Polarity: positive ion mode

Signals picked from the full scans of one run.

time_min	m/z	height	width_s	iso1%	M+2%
0.07	111.023	1.1e1	3	-	-
0.08	145.931	2.6e1	5	-	-
0.11	145.935	2.9e1	4	-	-
0.11	241.881	1.4e1	4	-	-
0.12	113.962	4.9e1	20	-	-
0.12	128.949	4.5e1	9	-	-
0.14	118.942	1.2e1	5	-	-
0.18	145.929	3.0e1	3	-	-
0.22	128.953	4.1e1	4	-	-
0.23	114.968	1.5e1	4	-	-
0.24	135.942	1.6e1	7	-	-
0.24	158.004	1.1e1	4	-	-
0.27	139.963	1.1e1	5	-	-
0.36	258.887	1.1e1	5	-	-
0.37	118.942	1.7e1	8	-	-
0.40	128.951	4.1e1	26	-	-
0.40	117.936	3.2e1	5	-	-
0.40	114.972	1.1e1	12	-	-
0.41	142.959	1.5e1	6	-	-
0.42	145.930	2.4e1	4	-	-
0.43	149.949	1.4e1	6	-	-
0.46	135.943	1.4e1	14	-	-
0.52	117.934	3.3e1	28	-	-
0.52	143.959	2.1e1	12	-	-
0.53	145.931	2.7e1	4	-	-
0.56	130.963	4.2e1	4	-	-
0.64	113.964	4.3e1	18	-	-
0.65	112.956	1.3e1	2	-	-
0.69	100.025	4.8e1	4	-	-
0.69	328.888	1.5e1	4	-	-
0.70	201.975	7.2e1	4	-	-
0.70	672.815	7.0e1	4	-	-
0.70	673.827	5.8e1	3	-	-
0.70	270.950	5.4e1	4	-	-
0.70	117.943	5.4e1	4	-	-
0.70	524.892	4.4e1	4	-	-
0.70	296.946	4.2e1	3	-	-
0.70	557.862	3.7e1	3	-	-
0.70	152.039	2.7e1	4	-	-
0.70	145.941	2.7e1	4	-	-
0.70	110.264	2.6e1	3	-	-
0.70	110.307	1.2e1	3	-	-
0.70	900.781	1.2e1	3	-	-
0.70	101.029	1.0e1	3	-	-
0.71	414.881	7.2e1	3	-	-
0.71	383.927	7.0e1	3	-	-
0.71	702.781	6.3e1	2	-	-
0.71	330.853	5.5e1	2	-	-
0.71	269.948	5.2e1	3	-	-
0.71	526.890	3.6e1	2	-	-
0.71	327.897	3.5e1	3	-	-
0.71	412.921	3.3e1	3	-	-
0.71	130.018	2.8e1	3	-	-
0.71	498.903	2.4e1	3	-	-
0.71	586.821	2.3e1	3	-	-
0.72	215.912	5.5e1	3	-	-
0.72	129.032	5.1e1	4	-	-
0.72	441.872	5.1e1	3	-	-
0.72	442.872	3.9e1	3	-	-
0.72	285.897	3.8e1	3	-	-
0.72	475.783	3.2e1	2	-	-
0.72	272.945	3.0e1	3	-	-
0.73	116.986	3.8e1	4	-	-
0.73	149.947	1.7e1	2	-	-
0.77	762.667	5.4e1	3	-	-
0.77	426.820	4.9e1	2	-	-
0.77	1352.386	3.7e1	3	-	-
0.78	1368.362	7.1e1	2	-	-
0.78	1370.355	6.1e1	3	-	-
0.78	1005.517	5.6e1	2	-	-
0.78	1468.313	5.5e1	2	-	-
0.78	846.620	5.4e1	2	-	-
0.78	1184.454	4.9e1	4	-	-
0.78	866.592	4.6e1	4	-	-
0.78	1241.425	3.3e1	3	-	-
0.79	1284.380	6.7e1	3	-	-
0.79	1040.495	6.7e1	2	-	-
0.79	1300.381	6.7e1	3	-	-
0.79	714.644	6.4e1	3	-	-
0.79	870.562	5.7e1	2	-	-
0.79	1201.434	4.7e1	2	-	-
0.79	1115.474	4.6e1	3	-	-
0.79	954.530	7.0e1	3	-	-
0.79	956.531	6.3e1	3	-	-
0.79	1301.368	5.0e1	3	126	-
0.79	1326.363	4.9e1	2	-	-
0.79	1033.503	4.6e1	3	-	-
0.79	1168.446	4.2e1	3	-	-
0.79	1159.439	3.6e1	3	-	-
0.79	1327.394	3.5e1	3	-	-
0.79	1259.397	3.3e1	2	-	-
0.79	764.649	3.1e1	4	-	-
0.79	920.559	2.8e1	4	-	-
0.82	720.610	5.2e1	4	-	-
0.83	312.820	4.5e1	2	-	-
0.85	120.066	4.6e1	3	-	-
0.85	131.053	4.0e1	4	-	-
0.85	510.791	2.1e1	3	-	-
0.88	118.083	4.7e1	3	-	-
0.88	252.969	2.0e1	4	-	-
0.88	130.966	1.7e1	4	-	-
0.89	202.948	2.6e1	5	-	-
0.89	173.016	1.4e1	3	-	-
0.90	249.037	3.2e1	4	-	-
0.92	265.016	6.9e1	5	-	-
0.92	193.068	4.6e1	3	-	-
0.93	247.040	6.1e1	10	-	-
0.94	685.233	7.0e1	2	-	-
0.94	525.149	6.7e1	3	-	-
0.94	324.058	5.4e1	2	-	-
0.94	1189.429	5.1e1	2	-	-
0.94	109.029	4.2e1	3	-	-
0.94	133.060	3.8e1	6	-	-
0.94	1103.285	1.2e1	3	-	-
0.95	836.107	4.3e1	5	-	-
0.95	115.038	4.2e1	3	-	-
0.95	134.044	3.8e1	5	-	-
0.95	161.093	3.8e1	4	-	-
0.95	740.157	3.1e1	4	-	-
0.96	275.990	6.9e1	4	-	-
0.96	414.049	5.5e1	3	-	-
0.96	134.046	4.8e1	4	-	-
0.96	189.041	3.3e1	5	-	-
0.96	370.075	3.2e1	3	-	-
0.96	143.034	1.6e1	4	-	-
0.96	146.091	5.3e1	2	-	-
0.96	797.145	3.3e1	3	-	-
0.97	859.113	6.3e1	3	-	-
0.97	673.178	4.3e1	4	-	-
0.97	495.022	3.5e1	5	-	-
0.98	499.110	2.9e1	3	-	-
0.99	130.048	5.3e1	3	-	-
0.99	322.971	3.4e1	3	-	-
0.99	157.010	2.9e1	6	-	-
1.00	591.984	1.4e1	4	-	-
1.00	775.113	1.1e1	2	-	-
1.01	460.197	5.0e1	3	-	-
1.01	264.022	3.1e1	5	-	-
1.02	384.093	2.7e1	4	-	-
1.04	516.997	3.6e1	3	-	-
1.07	189.036	2.1e1	3	-	-
1.07	129.017	1.3e1	4	-	-
1.07	130.050	3.6e1	9	-	-
1.07	230.982	2.3e1	6	-	-
1.07	174.887	1.5e1	4	-	-
1.07	138.058	1.2e1	4	-	-
1.07	158.962	1.0e1	4	-	-
1.08	219.023	1.1e1	5	-	-
1.08	129.022	1.1e1	4	-	-
1.09	143.033	1.4e1	3	-	-
1.10	543.124	2.4e1	4	-	-
1.10	159.946	1.6e1	4	-	-
1.12	277.028	4.9e1	9	-	-
1.12	321.958	4.0e1	4	-	-
1.12	231.966	2.6e1	7	-	-
1.12	115.043	1.8e1	8	-	-
1.12	189.036	1.8e1	6	-	-
1.12	333.965	1.3e1	8	-	-
1.12	368.000	1.3e1	5	-	-
1.15	363.000	3.6e1	6	-	-
1.17	276.118	3.6e1	5	-	-
1.17	148.063	3.5e1	9	-	-
1.18	148.057	3.6e1	8	-	-
1.18	101.023	1.2e1	8	-	-
1.18	205.947	1.4e1	4	-	-
1.19	113.963	3.9e1	20	-	-
1.22	202.951	1.3e1	4	-	-
1.23	305.999	1.0e1	5	-	-
1.23	128.951	3.1e1	8	-	-
1.24	130.969	2.6e1	6	-	-
1.25	322.087	1.0e1	4	-	-
1.26	130.048	2.1e1	3	-	-
1.27	114.970	1.4e1	5	-	-
1.29	460.202	2.7e1	4	-	-
1.29	129.015	1.3e1	4	-	-
1.29	383.081	1.3e1	4	-	-
1.29	298.923	1.1e1	4	-	-
1.30	101.022	2.1e1	4	-	-
1.30	275.993	2.0e1	6	-	-
1.30	163.098	1.5e1	3	-	-
1.30	127.036	1.3e1	4	-	-
1.30	149.047	1.1e1	3	-	-
1.31	136.062	4.1e1	4	-	-
1.31	261.044	1.4e1	4	-	-
1.32	161.090	5.5e1	2	-	-
1.33	152.060	1.3e1	4	-	-
1.34	185.005	7.2e1	7	-	-
1.35	130.964	1.9e1	5	-	-
1.35	114.969	1.4e1	2	-	-
1.36	242.989	5.9e1	7	15	-
1.37	189.038	1.7e1	4	-	-
1.37	113.022	1.6e1	4	-	-
1.38	113.026	1.7e1	7	-	-
1.39	222.058	2.2e1	7	-	-
1.40	158.962	4.9e1	19	-	-
1.40	231.000	1.1e1	5	-	-
1.42	269.962	1.2e1	5	-	-
1.43	104.053	4.4e1	3	-	-
1.45	186.951	1.5e1	9	-	-
1.45	322.079	2.5e1	9	-	-
